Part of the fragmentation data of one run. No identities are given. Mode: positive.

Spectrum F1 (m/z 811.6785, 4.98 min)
[417.0624, 1000]
[418.0333, 123]
[415.0277, 109]
[412.9135, 29]
[416.1031, 28]
[359.0724, 26]
[411.9409, 22]

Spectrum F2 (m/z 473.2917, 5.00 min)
[248.9393, 1000]
[264.8873, 726]
[452.8810, 406]
[454.9637, 395]
[455.9358, 216]
[249.9245, 194]
[232.0038, 174]
[453.9355, 174]
[308.0245, 168]
[236.9283, 160]
[438.9324, 139]
[384.9892, 138]
[290.8707, 135]
[429.9536, 130]
[250.9960, 123]
[246.9655, 119]
[230.8926, 118]
[434.8997, 114]
[318.9147, 112]
[262.9279, 108]
[315.0461, 103]
[247.9906, 102]
[410.8553, 100]
[408.9005, 95]
[445.0396, 93]
[431.9673, 91]
[347.0079, 91]
[400.9305, 86]

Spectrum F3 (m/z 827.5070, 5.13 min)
[433.0255, 1000]
[431.0131, 673]
[417.0363, 624]
[428.9469, 251]
[807.2160, 182]
[414.9631, 146]
[431.9836, 128]
[426.9433, 127]
[419.0474, 121]
[429.9423, 100]
[808.2334, 96]
[434.9966, 85]
[418.0512, 75]
[465.0527, 74]
[427.9444, 50]
[790.3348, 49]
[809.1061, 46]
[416.0475, 46]
[806.3969, 41]
[433.9996, 40]
[772.2539, 40]
[806.1030, 38]
[410.9507, 34]
[447.9334, 34]
[420.9652, 32]
[399.0145, 31]
[446.9790, 30]
[791.2669, 30]

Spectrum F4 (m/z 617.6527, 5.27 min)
[435.0103, 1000]
[501.1358, 328]
[436.0196, 230]
[599.0863, 198]
[345.0049, 176]
[502.1147, 94]
[600.0635, 84]
[499.1056, 83]
[581.0976, 81]
[441.0082, 74]
[432.9696, 74]
[513.1442, 73]
[597.1566, 63]
[598.0721, 59]
[539.2154, 48]
[500.0627, 45]
[417.0415, 39]
[375.0260, 39]
[596.9220, 36]
[565.0197, 36]
[400.9200, 34]
[597.8724, 33]
[433.8591, 32]
[503.1954, 31]
[469.0008, 31]
[346.0448, 29]
[437.0695, 29]
[339.0190, 28]

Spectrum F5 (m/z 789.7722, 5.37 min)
[341.0432, 1000]
[377.0567, 964]
[359.0421, 792]
[753.4077, 316]
[735.4004, 299]
[323.0178, 262]
[771.3688, 253]
[717.3657, 208]
[394.9864, 208]
[342.0392, 179]
[378.0015, 178]
[311.0125, 168]
[699.3486, 145]
[772.4419, 130]
[681.3578, 124]
[360.0269, 109]
[754.4135, 101]
[718.4059, 94]
[700.3456, 94]
[736.3047, 88]
[331.0795, 61]
[329.1333, 58]
[347.1053, 54]
[312.0000, 51]
[305.0696, 49]
[417.0008, 45]
[324.0050, 43]
[277.0566, 42]

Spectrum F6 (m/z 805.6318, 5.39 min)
[417.0042, 1000]
[410.9137, 511]
[418.0202, 178]
[411.9780, 57]
[787.1884, 26]
[785.2625, 23]
[543.0737, 23]
[390.9951, 22]
[377.0663, 21]

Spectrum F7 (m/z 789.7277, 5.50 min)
[410.9734, 1000]
[769.1614, 612]
[771.1389, 495]
[426.9483, 342]
[770.2282, 308]
[751.1050, 257]
[772.1378, 249]
[341.0627, 236]
[377.0805, 234]
[411.9511, 221]
[753.0930, 221]
[743.1230, 173]
[400.9994, 170]
[414.9980, 167]
[399.0087, 145]
[395.0994, 132]
[392.8915, 130]
[359.0714, 114]
[397.0316, 109]
[374.9958, 93]
[733.3499, 89]
[351.8880, 82]
[417.0878, 80]
[419.0326, 75]
[717.3467, 73]
[735.3318, 70]
[744.0669, 69]
[382.8419, 66]

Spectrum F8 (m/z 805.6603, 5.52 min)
[426.9491, 1000]
[410.9158, 270]
[655.2512, 210]
[785.1343, 207]
[417.0179, 206]
[415.0299, 203]
[787.2206, 194]
[691.2775, 184]
[786.1687, 127]
[412.9853, 121]
[543.1736, 111]
[525.1593, 93]
[673.2660, 90]
[399.0185, 86]
[401.0789, 75]
[411.9789, 66]
[283.0018, 66]
[788.2103, 66]
[785.3732, 65]
[431.0156, 65]
[769.0431, 64]
[424.9101, 63]
[393.0367, 59]
[526.1088, 49]
[374.9322, 47]
[416.0456, 46]
[721.1968, 45]
[767.1260, 44]

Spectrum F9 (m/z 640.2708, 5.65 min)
[621.1085, 1000]
[621.3533, 437]
[603.2125, 376]
[622.2452, 323]
[623.0837, 288]
[620.1851, 269]
[398.9896, 226]
[609.4095, 224]
[508.1018, 192]
[604.1852, 192]
[359.0467, 190]
[431.0778, 174]
[325.0785, 161]
[603.4231, 139]
[307.0652, 139]
[609.1730, 111]
[340.9482, 110]
[322.9925, 110]
[397.1036, 107]
[605.2332, 106]
[361.0031, 105]
[343.2456, 102]
[441.0182, 97]
[509.1559, 96]
[605.0601, 95]
[207.0720, 95]
[585.0767, 92]
[595.0643, 88]

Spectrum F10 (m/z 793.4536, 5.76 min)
[379.0446, 1000]
[343.0607, 289]
[361.0444, 202]
[325.0343, 167]
[774.9689, 43]
[376.9972, 37]
[414.9445, 36]
[297.0284, 33]
[315.0230, 30]
[307.1262, 30]
[380.0375, 28]
[301.0217, 26]

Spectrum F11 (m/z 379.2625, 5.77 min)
[343.0554, 1000]
[325.0608, 848]
[361.0400, 630]
[307.0934, 299]
[344.0332, 198]
[326.1051, 172]
[315.0803, 158]
[189.0933, 149]
[297.0460, 138]
[187.0751, 131]
[279.0703, 120]
[205.0428, 112]
[203.1523, 108]
[221.0471, 104]
[207.0692, 87]
[201.0581, 85]
[177.0792, 72]
[137.0953, 71]
[348.9917, 64]
[359.0387, 61]
[223.0491, 61]
[313.1335, 60]
[192.1294, 56]
[248.0260, 54]
[145.0193, 54]
[134.8674, 52]
[163.0153, 52]
[255.0051, 50]

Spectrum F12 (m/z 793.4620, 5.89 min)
[379.0818, 1000]
[343.1225, 787]
[325.1046, 756]
[301.0835, 419]
[297.0917, 292]
[377.0084, 173]
[361.0289, 166]
[721.3500, 154]
[344.0817, 132]
[315.0819, 131]
[419.0768, 127]
[773.1324, 115]
[755.2050, 114]
[773.4081, 106]
[417.0691, 102]
[395.0350, 91]
[703.3903, 89]
[380.0582, 89]
[772.1309, 87]
[757.2578, 84]
[313.0786, 83]
[331.0962, 79]
[415.0427, 79]
[739.3813, 78]
[344.9841, 77]
[775.1919, 76]
[774.4251, 76]
[637.3491, 73]

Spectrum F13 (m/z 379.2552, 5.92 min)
[343.0646, 1000]
[325.0707, 547]
[361.0534, 282]
[331.0880, 277]
[313.0850, 255]
[177.1318, 203]
[344.0551, 167]
[307.0881, 142]
[297.0857, 141]
[189.0516, 129]
[191.1044, 106]
[326.0874, 103]
[359.0323, 76]
[149.0522, 69]
[187.0222, 65]
[341.0491, 65]
[315.0983, 64]
[279.1198, 61]
[163.0970, 60]
[175.0592, 57]
[201.0447, 57]
[362.0334, 55]
[207.0340, 51]
[219.0321, 49]
[205.1045, 46]
[203.0842, 45]
[249.0876, 43]
[147.0660, 42]

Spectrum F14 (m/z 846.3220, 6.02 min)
[730.3435, 1000]
[792.3692, 557]
[731.3179, 374]
[793.4106, 193]
[826.3397, 187]
[828.3873, 170]
[728.3790, 139]
[774.3215, 125]
[712.3901, 107]
[744.3560, 107]
[808.3869, 104]
[733.3098, 102]
[827.3374, 100]
[729.4190, 93]
[549.0786, 92]
[448.9576, 91]
[810.2920, 82]
[756.3563, 79]
[825.3133, 75]
[790.3724, 74]
[448.0406, 62]
[809.3050, 60]
[510.0858, 59]
[419.0456, 56]
[780.4299, 56]
[829.3563, 55]
[815.2943, 46]
[430.9508, 46]

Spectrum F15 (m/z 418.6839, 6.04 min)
[389.0018, 1000]
[398.9113, 491]
[276.9831, 331]
[400.9960, 305]
[390.0731, 155]
[301.0992, 155]
[386.9171, 152]
[323.9600, 118]
[362.9867, 118]
[402.1091, 113]
[374.8402, 105]
[359.0109, 100]
[364.9283, 92]
[371.0256, 89]
[341.2133, 89]
[265.0346, 87]
[388.0846, 84]
[373.0503, 81]
[373.8655, 76]
[192.9903, 74]
[399.9728, 74]
[356.9915, 73]
[338.9864, 73]
[363.9281, 72]
[399.0769, 69]
[246.0221, 64]
[381.1777, 64]
[360.0583, 63]

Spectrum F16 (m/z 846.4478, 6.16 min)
[730.3470, 1000]
[731.3279, 424]
[449.0625, 329]
[733.2871, 307]
[828.4312, 278]
[810.3403, 250]
[792.3342, 188]
[829.3464, 170]
[712.3291, 170]
[808.3297, 130]
[565.1145, 116]
[811.3327, 114]
[826.3858, 112]
[793.3169, 102]
[827.3397, 100]
[450.0223, 93]
[729.4166, 90]
[419.0431, 82]
[713.3845, 79]
[809.4470, 74]
[774.3758, 71]
[431.9426, 71]
[734.2510, 70]
[728.2971, 65]
[809.1910, 65]
[417.0364, 59]
[785.3135, 56]
[694.3793, 53]

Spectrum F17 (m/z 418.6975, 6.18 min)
[365.0664, 1000]
[400.9581, 561]
[369.0050, 487]
[399.0221, 472]
[365.9852, 272]
[372.9465, 256]
[370.0509, 233]
[352.0640, 225]
[402.0337, 208]
[350.9276, 178]
[384.9594, 155]
[388.9324, 151]
[386.9129, 143]
[363.1778, 137]
[217.0763, 121]
[389.1136, 118]
[383.0322, 118]
[387.9031, 115]
[360.8582, 113]
[287.0532, 111]
[247.0216, 111]
[303.0738, 111]
[267.9603, 106]
[272.9288, 106]
[274.0530, 104]
[387.1150, 104]
[293.0736, 100]
[307.0530, 98]

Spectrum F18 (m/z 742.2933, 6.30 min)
[345.0474, 1000]
[723.1710, 911]
[724.1758, 781]
[722.1412, 531]
[327.0620, 520]
[297.0588, 332]
[705.1967, 331]
[313.0682, 295]
[710.1563, 288]
[725.0832, 274]
[693.2375, 273]
[672.1470, 267]
[299.1335, 260]
[400.8385, 260]
[287.1949, 258]
[641.1202, 230]
[671.0855, 215]
[501.1500, 213]
[670.0926, 206]
[419.0597, 197]
[434.5077, 190]
[720.9697, 190]
[696.8356, 186]
[722.7049, 184]
[690.3033, 177]
[696.1468, 176]
[651.1031, 174]
[436.9912, 173]

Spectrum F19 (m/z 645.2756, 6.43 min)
[401.0489, 1000]
[419.0269, 963]
[627.2170, 301]
[402.0396, 298]
[420.0602, 172]
[399.0160, 149]
[625.1347, 133]
[601.2048, 124]
[628.1297, 121]
[266.9130, 113]
[626.2645, 107]
[591.2316, 96]
[384.9901, 81]
[613.0599, 80]
[609.1146, 75]
[611.0610, 60]
[462.9772, 55]
[403.0768, 52]
[598.2900, 48]
[382.8843, 44]
[416.9780, 43]
[571.1652, 42]
[608.2693, 40]
[445.1684, 40]
[607.1499, 36]
[248.8452, 34]
[555.1333, 33]
[602.2446, 33]

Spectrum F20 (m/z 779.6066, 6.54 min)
[401.0400, 1000]
[399.0540, 807]
[759.2216, 362]
[761.2552, 325]
[400.0352, 231]
[760.2766, 206]
[402.0438, 189]
[416.9811, 157]
[743.1443, 129]
[741.1959, 104]
[419.0669, 94]
[742.2316, 92]
[403.0613, 87]
[762.1973, 75]
[382.9284, 71]
[706.1604, 67]
[763.0914, 66]
[707.2623, 64]
[679.1595, 64]
[523.1870, 62]
[726.2659, 61]
[695.2307, 58]
[689.1504, 54]
[725.0936, 54]
[744.1013, 53]
[731.1370, 49]
[584.0886, 46]
[733.3112, 43]

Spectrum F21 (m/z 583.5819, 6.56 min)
[401.0263, 1000]
[565.1982, 572]
[383.0273, 413]
[402.0699, 271]
[566.1869, 206]
[563.0724, 144]
[383.9551, 83]
[223.0454, 68]
[339.0090, 67]
[321.0058, 58]
[567.3459, 53]
[521.2330, 49]
[564.0782, 47]
[399.1265, 47]
[537.1249, 46]
[549.1715, 43]
[357.0949, 39]
[224.9347, 37]
[331.0794, 35]
[551.1331, 34]
[563.5372, 33]
[546.5851, 33]
[521.0616, 30]
[538.1180, 30]
[316.9049, 30]
[365.0659, 29]
[400.0717, 28]
[522.0920, 25]

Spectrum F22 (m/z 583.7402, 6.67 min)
[565.1000, 1000]
[401.0505, 940]
[403.0336, 615]
[398.9664, 402]
[534.9651, 379]
[564.2307, 356]
[383.0088, 312]
[340.9967, 300]
[563.9688, 262]
[563.1830, 247]
[566.2462, 238]
[566.0589, 234]
[567.2196, 233]
[402.0798, 222]
[343.0024, 192]
[549.0074, 185]
[325.0894, 164]
[537.2786, 139]
[499.1945, 134]
[501.0740, 119]
[222.9897, 118]
[334.8347, 117]
[520.0213, 109]
[527.9980, 108]
[323.0428, 106]
[521.1041, 105]
[324.9051, 100]
[518.1293, 99]

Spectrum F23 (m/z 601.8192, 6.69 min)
[419.0510, 1000]
[420.0385, 281]
[343.0709, 110]
[417.0082, 90]
[325.0626, 84]
[583.0394, 82]
[341.1067, 28]
[584.0949, 22]

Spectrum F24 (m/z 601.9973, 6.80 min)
[419.0381, 1000]
[420.0329, 262]
[583.1633, 133]
[582.0724, 99]
[565.1488, 84]
[416.9655, 81]
[564.1646, 71]
[341.0106, 69]
[418.0206, 60]
[343.0544, 60]
[585.1068, 59]
[583.9769, 54]
[325.0549, 50]
[547.0847, 39]
[358.9969, 32]
[582.3212, 31]
[538.1623, 30]
[360.9676, 29]
[297.0807, 29]
[584.1610, 29]
[582.8660, 25]
[224.9779, 24]
[357.0159, 23]
[515.0164, 23]
[546.2174, 23]
[339.9680, 22]
[307.1077, 22]
[422.8356, 21]

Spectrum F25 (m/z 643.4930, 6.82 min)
[401.0523, 1000]
[383.0320, 333]
[510.1543, 254]
[402.0201, 217]
[511.1485, 87]
[384.0577, 86]
[419.0275, 46]
[623.2637, 39]
[492.1283, 36]
[264.9584, 34]
[625.0762, 31]
[626.1685, 24]
[512.1943, 23]

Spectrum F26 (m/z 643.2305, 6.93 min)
[401.0573, 1000]
[510.1576, 713]
[399.0122, 228]
[623.1516, 182]
[511.1484, 169]
[419.0377, 165]
[625.0247, 142]
[383.0497, 118]
[624.1497, 106]
[401.9966, 103]
[607.1389, 99]
[416.9772, 71]
[597.1088, 70]
[625.2454, 59]
[264.9837, 54]
[336.0737, 53]
[626.0980, 47]
[400.0156, 45]
[431.9528, 43]
[609.1107, 41]
[381.0510, 39]
[369.0788, 37]
[512.2266, 37]
[605.2833, 34]
[353.0300, 34]
[579.2652, 33]
[379.0366, 33]
[580.1688, 32]

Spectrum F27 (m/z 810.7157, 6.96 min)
[791.2495, 1000]
[793.1694, 829]
[792.2452, 690]
[503.1298, 611]
[790.3208, 512]
[773.2303, 438]
[712.3643, 425]
[772.1801, 367]
[518.0154, 305]
[775.2137, 304]
[710.3261, 216]
[627.2688, 191]
[713.3215, 175]
[774.3216, 175]
[628.2162, 174]
[695.1959, 167]
[401.0146, 167]
[792.5721, 163]
[737.1514, 161]
[651.2018, 158]
[783.1509, 147]
[566.2261, 139]
[765.2354, 134]
[764.1622, 127]
[414.9890, 125]
[504.0516, 121]
[694.3328, 121]
[432.9332, 119]

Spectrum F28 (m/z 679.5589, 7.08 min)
[651.3735, 1000]
[633.3130, 468]
[538.1926, 366]
[661.2968, 362]
[652.3201, 325]
[634.2799, 181]
[552.1849, 138]
[662.2909, 120]
[539.2117, 116]
[486.1618, 104]
[580.2343, 77]
[467.0947, 76]
[553.2157, 68]
[635.2911, 63]
[548.1766, 62]
[653.2902, 56]
[659.1779, 55]
[439.1264, 49]
[566.2380, 49]
[401.0773, 49]
[565.2100, 47]
[495.1573, 44]
[419.0954, 42]
[581.3752, 41]
[632.1848, 40]
[619.3310, 38]
[615.2285, 38]
[447.1547, 37]

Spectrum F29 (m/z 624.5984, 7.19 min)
[492.1211, 1000]
[493.1489, 423]
[605.1456, 160]
[264.9340, 139]
[607.1141, 114]
[604.1836, 85]
[588.2124, 82]
[380.9927, 77]
[382.9828, 76]
[605.9718, 70]
[365.0363, 69]
[587.0811, 68]
[578.0605, 65]
[577.1839, 61]
[606.2034, 59]
[401.0435, 51]
[579.0658, 49]
[463.9167, 47]
[575.1683, 42]
[589.1387, 41]
[350.9711, 39]
[521.1808, 38]
[595.1009, 37]
[591.1751, 37]
[489.9823, 37]
[408.8416, 36]
[560.2341, 35]
[383.9291, 32]

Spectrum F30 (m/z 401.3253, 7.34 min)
[382.0467, 1000]
[383.9880, 603]
[383.0082, 554]
[359.9906, 458]
[372.9497, 335]
[381.0526, 321]
[176.9901, 225]
[203.0220, 220]
[371.0229, 184]
[225.0217, 161]
[383.2279, 158]
[322.9593, 153]
[125.8968, 147]
[352.1475, 146]
[364.0842, 144]
[343.0529, 144]
[120.8338, 130]
[296.0217, 127]
[341.0675, 110]
[364.9910, 93]
[353.9285, 92]
[285.0528, 88]
[245.1148, 79]
[302.1788, 77]
[359.2401, 73]
[322.0217, 70]
[354.9912, 66]
[211.0841, 66]

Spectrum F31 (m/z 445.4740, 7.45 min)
[427.1054, 1000]
[409.1366, 587]
[428.1327, 248]
[391.1223, 150]
[410.1163, 140]
[321.0926, 78]
[309.1107, 75]
[253.0651, 57]
[392.1603, 47]
[425.1436, 42]
[427.6591, 33]
[267.0320, 28]
[322.1109, 26]
[293.1054, 25]

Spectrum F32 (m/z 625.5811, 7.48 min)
[383.0224, 1000]
[605.1460, 905]
[606.2045, 664]
[607.0859, 511]
[266.9602, 451]
[343.9903, 381]
[401.0208, 368]
[589.1061, 331]
[608.1649, 281]
[365.0479, 244]
[361.9881, 219]
[264.9385, 214]
[343.0126, 200]
[384.0146, 189]
[492.1348, 185]
[587.0587, 175]
[565.1385, 174]
[511.0434, 168]
[398.9632, 167]
[582.1068, 166]
[493.1071, 159]
[296.1088, 142]
[578.9642, 142]
[227.0053, 137]
[569.1038, 133]
[536.9949, 131]
[604.6218, 128]
[370.9627, 124]

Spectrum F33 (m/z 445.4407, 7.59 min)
[427.1277, 1000]
[409.1455, 634]
[428.1118, 232]
[410.1470, 231]
[391.1227, 190]
[253.0495, 77]
[392.1373, 70]
[309.1220, 51]
[321.1073, 39]
[425.1304, 23]
[339.0465, 22]
[407.1235, 22]
[254.1200, 21]

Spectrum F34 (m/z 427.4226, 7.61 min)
[409.1155, 1000]
[410.1007, 279]
[391.1252, 202]
[253.0661, 71]
[321.0546, 50]
[309.1288, 44]
[392.1098, 41]
[407.1620, 39]
[267.1135, 28]
[307.0429, 22]

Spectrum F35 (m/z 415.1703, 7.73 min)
[119.0344, 1000]
[294.9778, 218]
[276.9466, 165]
[133.0592, 156]
[397.0061, 150]
[120.0522, 95]
[116.9995, 58]
[229.0283, 56]
[278.9559, 46]
[126.9322, 43]
[150.9865, 29]
[258.7801, 24]
[395.9944, 22]
[115.0610, 22]
[246.9284, 20]

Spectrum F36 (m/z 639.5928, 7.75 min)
[492.1388, 1000]
[379.0227, 332]
[611.2875, 289]
[493.1444, 230]
[619.2411, 108]
[308.0059, 103]
[380.0450, 102]
[612.3643, 92]
[623.1116, 74]
[622.2302, 64]
[620.1221, 58]
[621.3292, 53]
[433.8841, 53]
[623.3152, 46]
[595.1029, 43]
[445.2027, 40]
[463.4735, 34]
[621.0238, 34]
[584.2281, 34]
[603.0186, 34]
[456.1907, 33]
[601.1360, 32]
[591.1810, 31]
[605.1985, 31]
[527.0511, 31]
[464.1671, 31]
[602.0865, 30]
[378.2706, 29]

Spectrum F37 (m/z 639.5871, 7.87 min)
[492.0712, 1000]
[621.1697, 628]
[619.1929, 422]
[379.0779, 377]
[623.2778, 348]
[620.1176, 329]
[611.1429, 243]
[493.0216, 212]
[308.0039, 211]
[602.1758, 203]
[492.2500, 159]
[401.1137, 158]
[569.0520, 152]
[348.9753, 139]
[493.1760, 124]
[585.0464, 122]
[601.2247, 118]
[351.0121, 117]
[568.1467, 117]
[418.9851, 115]
[592.0549, 113]
[620.7277, 110]
[343.0477, 107]
[611.2904, 107]
[445.0470, 105]
[622.2077, 104]
[588.0216, 99]
[364.9702, 97]

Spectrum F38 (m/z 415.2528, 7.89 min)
[119.0477, 1000]
[294.9498, 301]
[397.0295, 245]
[362.0067, 180]
[258.9594, 143]
[330.9285, 143]
[397.9887, 131]
[133.0546, 107]
[369.9074, 107]
[395.0624, 106]
[202.0504, 105]
[395.7044, 102]
[384.9279, 96]
[283.1470, 95]
[342.2716, 86]
[407.3349, 81]
[360.0848, 79]
[370.0969, 79]
[396.2350, 77]
[355.8343, 75]
[402.1167, 73]
[118.0842, 71]
[376.8691, 65]
[114.8654, 65]
[366.8661, 65]
[395.9764, 62]
[179.0531, 58]
[161.0215, 55]

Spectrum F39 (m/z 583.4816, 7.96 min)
[401.0224, 1000]
[402.0575, 229]
[383.0447, 109]
[545.0953, 33]
[399.0642, 31]
[384.0182, 30]
[563.0452, 29]
[564.1835, 28]
[565.0582, 26]
[565.3763, 25]
[500.9427, 22]

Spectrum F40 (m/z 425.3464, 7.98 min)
[410.1040, 1000]
[369.1100, 623]
[212.0160, 386]
[407.0774, 324]
[405.0699, 250]
[411.1214, 249]
[370.0744, 180]
[197.0076, 162]
[381.1221, 159]
[266.9802, 121]
[382.1007, 111]
[389.1100, 92]
[250.9750, 89]
[351.0869, 87]
[406.1400, 77]
[296.9310, 76]
[195.0532, 75]
[213.0121, 75]
[307.0707, 67]
[395.0243, 61]
[210.9237, 58]
[371.1086, 58]
[352.0473, 58]
[148.0939, 56]
[257.0662, 56]
[377.0815, 54]
[409.1127, 54]
[363.3397, 53]

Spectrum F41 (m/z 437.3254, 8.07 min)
[302.9464, 1000]
[303.9685, 219]
[417.9534, 105]
[419.9202, 57]
[406.9764, 47]
[419.0685, 43]
[390.8760, 42]
[418.0781, 33]
[407.9884, 31]
[417.0295, 30]
[242.9311, 30]
[300.8032, 28]
[313.2092, 28]
[409.0190, 26]
[376.9608, 24]
[168.8593, 23]
[370.9592, 21]
[372.9904, 21]

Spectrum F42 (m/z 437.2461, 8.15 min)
[302.9493, 1000]
[303.9630, 154]
[419.0776, 129]
[420.1831, 93]
[376.9412, 70]
[407.0428, 70]
[416.7809, 69]
[417.9983, 50]
[410.0843, 49]
[243.0314, 49]
[340.9383, 48]
[408.0433, 47]
[240.8970, 46]
[349.9904, 42]
[391.1541, 41]
[373.8796, 39]
[227.0569, 38]
[251.0887, 37]
[339.0575, 37]
[200.9178, 37]
[284.9589, 32]
[160.0216, 32]
[367.9917, 31]
[312.9907, 30]
[349.1073, 29]
[338.0529, 28]
[289.0841, 25]
[329.8967, 25]

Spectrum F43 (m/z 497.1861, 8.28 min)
[371.0561, 1000]
[478.0602, 346]
[368.9959, 319]
[477.1589, 301]
[479.1632, 270]
[371.9868, 200]
[480.1609, 200]
[415.1245, 154]
[415.9225, 153]
[294.9027, 143]
[392.0699, 126]
[413.1467, 104]
[451.8032, 93]
[453.7844, 89]
[362.0566, 85]
[425.0219, 83]
[444.9595, 72]
[427.9403, 71]
[416.1373, 70]
[333.0547, 67]
[226.9905, 62]
[380.9594, 62]
[428.0875, 61]
[164.9281, 59]
[383.9289, 57]
[186.9906, 56]
[159.0217, 55]
[367.1468, 55]

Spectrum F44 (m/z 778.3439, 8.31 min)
[693.3558, 1000]
[758.3687, 571]
[415.9667, 463]
[657.2965, 278]
[502.1172, 266]
[759.3289, 265]
[418.0015, 263]
[761.2686, 254]
[381.9644, 243]
[741.2241, 229]
[397.9113, 214]
[676.3364, 195]
[724.2997, 159]
[274.0163, 153]
[691.3478, 152]
[417.0023, 144]
[713.1664, 139]
[414.9701, 137]
[541.1522, 129]
[419.0389, 127]
[760.4208, 126]
[692.3613, 124]
[314.9584, 122]
[363.9394, 120]
[665.4924, 119]
[740.1990, 118]
[466.0448, 114]
[398.8714, 107]

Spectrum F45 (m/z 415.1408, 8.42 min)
[119.0557, 1000]
[294.9148, 212]
[133.0178, 156]
[276.9478, 105]
[120.0310, 92]
[397.0544, 85]
[246.9130, 80]
[278.9778, 61]
[151.0091, 50]
[258.9579, 46]
[126.9980, 41]
[117.0894, 41]
[250.9964, 35]
[247.9736, 21]
[115.0210, 21]
[397.9985, 20]

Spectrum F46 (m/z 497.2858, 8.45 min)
[371.0208, 1000]
[372.0591, 208]
[369.0464, 146]
[478.1269, 131]
[479.1079, 121]
[477.0399, 103]
[370.0384, 90]
[415.9045, 77]
[386.9694, 69]
[416.9768, 51]
[480.1540, 49]
[461.1070, 48]
[391.1183, 44]
[460.1530, 43]
[250.8967, 43]
[415.2001, 41]
[470.2095, 40]
[408.9413, 37]
[411.0444, 34]
[478.3808, 33]
[428.2986, 33]
[467.1525, 32]
[392.1255, 31]
[454.9989, 29]
[313.9284, 28]
[336.0363, 28]
[401.9301, 27]
[450.9020, 27]

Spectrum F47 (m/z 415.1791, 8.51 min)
[119.0588, 1000]
[294.9318, 154]
[132.9738, 147]
[278.9413, 122]
[397.0142, 110]
[120.1008, 72]
[117.0555, 72]
[276.9369, 70]
[126.9965, 67]
[114.9732, 51]
[246.9954, 42]
[258.9437, 42]
[217.0486, 28]
[398.0808, 25]
[251.0345, 24]
[280.0120, 21]
[394.8961, 20]

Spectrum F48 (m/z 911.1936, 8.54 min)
[497.1218, 1000]
[437.0120, 561]
[495.1573, 183]
[892.3625, 78]
[891.2908, 67]
[496.1300, 56]
[875.4147, 54]
[893.2193, 43]
[467.1251, 41]
[371.0710, 36]
[825.3558, 29]
[891.5799, 26]
[465.1928, 22]
[699.2505, 20]
[869.0661, 20]

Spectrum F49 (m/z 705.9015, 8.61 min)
[687.3754, 1000]
[688.4028, 444]
[685.2634, 344]
[453.0994, 204]
[469.0431, 177]
[642.1083, 166]
[566.1470, 162]
[659.2828, 156]
[689.3354, 149]
[670.2961, 143]
[655.6469, 134]
[685.9406, 126]
[483.0647, 121]
[393.1103, 110]
[567.1563, 97]
[669.2703, 97]
[671.4353, 93]
[470.0233, 85]
[645.1779, 85]
[652.3076, 85]
[703.4038, 82]
[502.1084, 80]
[641.5360, 80]
[579.1245, 80]
[473.8032, 76]
[615.3345, 76]
[297.8968, 72]
[454.0597, 72]

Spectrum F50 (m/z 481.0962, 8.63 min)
[461.0685, 1000]
[462.0827, 516]
[343.0729, 500]
[463.0817, 362]
[191.0283, 324]
[325.1471, 311]
[421.0725, 291]
[327.0582, 285]
[139.0027, 253]
[307.1172, 241]
[249.0137, 205]
[378.9258, 201]
[375.1467, 189]
[390.9884, 176]
[444.0529, 163]
[258.9089, 161]
[218.1154, 154]
[355.0216, 138]
[294.8340, 137]
[444.9649, 137]
[439.0218, 130]
[293.2717, 125]
[435.9321, 124]
[449.0135, 124]
[362.0219, 118]
[420.8659, 115]
[251.1470, 113]
[396.1162, 113]

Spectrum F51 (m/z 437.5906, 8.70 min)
[302.9245, 1000]
[243.0027, 287]
[275.0028, 270]
[303.9601, 225]
[133.0195, 198]
[325.1748, 192]
[173.8657, 188]
[416.4792, 185]
[378.9592, 184]
[250.9905, 181]
[209.0685, 180]
[280.9279, 179]
[367.2442, 179]
[356.9911, 177]
[299.1781, 172]
[418.0799, 171]
[407.0990, 168]
[229.9905, 157]
[366.9285, 154]
[421.1479, 154]
[146.9904, 152]
[402.1154, 146]
[419.0667, 146]
[395.8342, 142]
[417.0222, 138]
[410.9909, 130]
[361.8342, 119]
[408.0751, 113]

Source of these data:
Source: Fungi
Instrument: amaZon X
Preparation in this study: Crude extracts of fungal strains in pure culture analysed by UPLC-ESI-MS/MS on an amaZon X ion trap.
Study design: Crude extracts of many fungal strains isolated from plant root endosphere were profiled by UPLC-ESI-MS/MS for chemotaxonomy. Each run is a different strain in pure culture.
Sample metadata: method: UPLC-ESI-MS/MS, amaZon X; material: crude extract of pure fungal culture; setting: root endosphere isolate
Data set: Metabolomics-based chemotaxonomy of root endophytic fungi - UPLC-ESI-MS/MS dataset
